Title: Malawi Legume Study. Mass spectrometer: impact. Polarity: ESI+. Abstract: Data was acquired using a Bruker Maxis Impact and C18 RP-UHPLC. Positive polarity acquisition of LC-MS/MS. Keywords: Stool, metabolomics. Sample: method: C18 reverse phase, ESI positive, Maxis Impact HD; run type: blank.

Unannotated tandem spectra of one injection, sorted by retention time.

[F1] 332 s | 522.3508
86.097:8% 104.105:9% 125.001:9%
131.974:10% 157.132:11% 184.074:100%
185.079:15% 339.284:23% 341.305:19%
368.246:10% 371.784:13% 380.772:11%
443.779:12% 522.356:16%

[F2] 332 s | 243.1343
85.101:8% 97.989:8% 123.117:9%
127.053:8% 137.016:7% 153.090:6%
160.997:11% 177.007:8% 179.000:9%
200.956:6% 206.165:8% 208.166:12%
225.127:7% 243.137:100%

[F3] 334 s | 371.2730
154.944:41% 180.954:73% 184.074:57%
186.961:47% 219.979:48% 229.921:63%
243.941:48% 247.934:41% 325.062:43%
333.056:52% 349.007:70% 358.011:53%
360.012:100% 371.268:75%

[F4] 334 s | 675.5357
125.001:12% 184.036:3% 184.074:100%
185.073:7% 311.259:3% 313.002:3%
317.024:3% 353.064:3% 400.771:3%
431.200:4% 531.883:3% 648.646:3%
653.009:2% 673.190:3%

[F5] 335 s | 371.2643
133.098:40% 162.947:56% 180.954:63%
184.078:44% 210.918:44% 216.977:52%
229.925:58% 243.939:67% 258.039:56%
297.991:42% 318.002:42% 318.995:51%
339.001:96% 349.001:100%

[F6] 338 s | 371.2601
150.972:9% 185.988:10% 216.978:11%
264.270:13% 272.945:11% 296.767:10%
313.043:10% 319.374:12% 348.716:10%
349.003:19% 353.290:10% 357.016:9%
359.012:10% 371.264:100%

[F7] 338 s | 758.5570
86.097:7% 126.055:4% 184.073:100%
214.082:4% 221.989:5% 251.088:5%
264.268:9% 282.281:6% 371.258:4%
430.989:5% 520.494:6% 577.516:5%
756.554:8% 758.562:22%

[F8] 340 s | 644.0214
93.068:51% 168.047:62% 210.104:51%
243.181:66% 249.164:62% 265.165:62%
272.935:70% 317.069:83% 324.400:70%
490.977:55% 530.026:57% 602.018:100%
614.247:55% 641.095:53%

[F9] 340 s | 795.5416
173.125:2% 184.071:5% 371.266:2%
382.768:4% 467.134:2% 658.679:2%
725.550:4% 753.015:2% 791.603:3%
791.670:2% 792.582:4% 793.178:2%
793.580:3% 795.544:100%

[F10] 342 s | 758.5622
86.097:10% 125.000:5% 140.058:5%
168.062:7% 184.073:100% 214.086:5%
264.273:8% 337.179:5% 366.146:11%
388.197:5% 395.754:5% 448.276:5%
756.566:16% 758.572:16%

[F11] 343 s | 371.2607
162.946:64% 216.978:70% 228.040:62%
247.932:58% 264.273:89% 287.924:62%
317.351:66% 328.997:62% 338.998:89%
347.417:62% 348.004:58% 349.003:100%
356.275:64% 359.990:82%

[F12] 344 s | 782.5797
125.000:8% 184.074:100% 214.084:8%
437.729:10% 457.284:10% 462.248:10%
522.534:8% 605.143:8% 622.508:9%
662.279:8% 709.375:10% 779.905:9%
780.544:8% 782.572:34%

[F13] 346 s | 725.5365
184.072:51% 227.178:22% 266.280:23%
330.279:24% 361.270:100% 364.264:74%
484.279:26% 542.493:66% 543.503:42%
583.520:50% 584.498:20% 585.526:46%
622.034:22% 666.485:48%

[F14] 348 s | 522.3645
106.051:12% 136.012:10% 184.072:100%
186.079:10% 260.056:5% 339.291:16%
341.297:10% 348.349:5% 433.273:6%
474.004:6% 482.722:5% 485.194:7%
508.292:6% 522.360:26%

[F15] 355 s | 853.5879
184.078:4% 187.102:3% 189.064:5%
308.296:4% 310.199:4% 371.782:5%
418.132:3% 421.228:4% 469.021:4%
546.346:4% 553.298:3% 760.114:3%
849.637:5% 853.584:100%

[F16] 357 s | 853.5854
138.058:6% 184.070:7% 253.177:5%
274.082:6% 281.267:5% 400.758:6%
418.206:5% 449.405:5% 535.295:5%
613.253:7% 655.926:7% 696.009:5%
849.428:6% 853.581:100%

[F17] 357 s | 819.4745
184.074:39% 294.912:10% 297.120:10%
340.770:10% 380.266:10% 382.172:11%
388.232:11% 421.175:9% 421.233:100%
421.311:11% 422.239:22% 503.191:11%
538.331:11% 816.212:12%

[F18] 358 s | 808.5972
123.009:6% 184.074:100% 185.078:8%
214.069:5% 214.090:9% 334.012:5%
336.661:5% 380.980:8% 463.274:6%
552.529:6% 579.303:6% 681.767:6%
806.560:11% 808.588:22%

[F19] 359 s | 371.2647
95.092:11% 198.970:14% 216.978:16%
247.927:17% 254.922:11% 264.271:15%
297.988:13% 307.007:11% 309.037:10%
348.717:10% 349.006:24% 362.260:11%
362.764:16% 371.265:100%

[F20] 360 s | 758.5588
125.001:9% 138.054:3% 184.074:100%
204.087:5% 264.268:3% 274.093:5%
292.110:4% 348.268:3% 366.137:4%
408.228:4% 557.706:3% 755.549:5%
756.539:4% 758.570:44%

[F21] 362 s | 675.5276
103.041:1% 104.108:1% 124.999:5%
171.216:1% 184.073:100% 185.075:11%
186.074:1% 385.071:1% 402.235:1%
513.229:2% 570.534:1% 642.309:1%
657.540:2% 672.450:1%

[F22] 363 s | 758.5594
125.004:3% 168.065:5% 184.074:100%
185.074:4% 197.938:2% 204.083:4%
214.070:3% 278.040:2% 413.240:2%
430.857:2% 520.506:2% 754.820:2%
756.543:4% 758.569:30%

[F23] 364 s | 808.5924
146.982:7% 184.031:6% 184.073:100%
185.078:12% 214.046:5% 247.072:5%
264.271:6% 552.531:6% 602.473:6%
659.272:5% 680.628:5% 754.550:5%
762.499:6% 806.572:14%

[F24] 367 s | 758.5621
125.002:4% 138.056:4% 184.073:100%
185.077:4% 186.081:4% 204.087:2%
274.095:5% 366.146:3% 371.766:3%
520.508:4% 521.511:3% 689.325:2%
755.531:4% 756.551:6%

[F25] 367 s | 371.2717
138.988:38% 180.954:74% 184.075:35%
198.968:95% 237.975:43% 264.266:74%
275.156:43% 310.060:37% 332.218:36%
348.415:48% 358.008:73% 359.779:41%
362.270:100% 369.270:40%

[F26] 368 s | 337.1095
150.090:15% 184.074:100% 184.959:19%
236.235:19% 254.983:10% 264.258:12%
279.232:17% 289.871:18% 300.123:16%
314.195:16% 323.223:13% 326.200:14%
329.980:17% 335.316:13%

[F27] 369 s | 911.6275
76.924:5% 104.109:6% 337.104:5%
366.119:6% 462.222:5% 518.581:5%
724.062:6% 725.543:6% 726.574:5%
768.161:5% 797.035:6% 909.099:5%
909.525:9% 911.631:100%

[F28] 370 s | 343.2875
82.063:7% 95.087:8% 105.035:18%
124.999:6% 139.111:8% 172.953:7%
181.131:9% 184.075:100% 199.046:6%
203.011:9% 264.273:37% 265.274:8%
315.194:9% 341.260:12%

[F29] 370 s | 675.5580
86.099:3% 125.000:2% 156.015:1%
184.017:1% 184.042:2% 184.073:100%
185.076:7% 186.076:1% 226.948:1%
311.254:1% 535.745:1%

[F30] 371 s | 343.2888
86.099:11% 95.090:10% 163.078:30%
164.089:10% 184.074:100% 252.972:9%
256.266:19% 257.157:12% 264.269:67%
265.270:14% 302.697:8% 341.227:17%
341.270:11% 343.292:24%
